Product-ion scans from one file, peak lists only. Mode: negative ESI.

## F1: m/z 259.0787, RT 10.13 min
        MZ  Abundance
  196.0694          6
  213.1089        100
  231.0748         29

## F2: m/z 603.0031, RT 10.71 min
        MZ  Abundance
  211.0066          3
  241.1582          5
  323.2106        100
  329.0817          7
  359.0610          4
  377.1064          8
  419.1038          3
  423.1046          4
  441.1479         42
  470.1675         15
  483.1675         31
  491.2370          4
  560.1654         62
  585.2057         23

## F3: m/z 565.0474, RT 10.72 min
        MZ  Abundance
  211.0659          3
  323.1095        100
  324.1279          9
  385.1841          2
  403.1650          3

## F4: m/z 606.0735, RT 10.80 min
        MZ  Abundance
  273.0614         16
  282.1556         34
  300.1597          4
  305.1931          6
  323.2154         24
  362.1305         19
  385.1544        100
  403.1904         54
  443.1147          3
  485.1893          3
  508.3193          7
  562.1290          3

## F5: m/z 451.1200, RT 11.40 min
        MZ  Abundance
  415.2632        100

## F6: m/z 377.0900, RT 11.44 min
        MZ  Abundance
  161.0202          3
  179.0515         16
  221.1779          4
  281.1115          4
  341.1828        100

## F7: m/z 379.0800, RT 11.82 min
        MZ  Abundance
  215.1407          2
  217.0619          9
  341.2101        100
  342.1650         32
  343.2708          8

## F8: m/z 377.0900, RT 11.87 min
        MZ  Abundance
  215.0726          8
  341.2395        100

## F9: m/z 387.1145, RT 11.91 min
        MZ  Abundance
  341.1904        100

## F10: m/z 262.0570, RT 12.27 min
        MZ  Abundance
   95.9458         18
  128.0804          7
  138.1149          4
  142.0396         49
  156.1290          2
  157.9980         82
  172.0028          5
  188.0713          2
  200.0517         11
  202.0246        100
  218.0137         27
  219.0190          5
  244.1579          5

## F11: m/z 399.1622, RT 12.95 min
        MZ  Abundance
  191.0396        100

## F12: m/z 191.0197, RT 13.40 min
        MZ  Abundance
  110.9960        100
  172.9973         28

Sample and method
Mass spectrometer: LTQ-FT
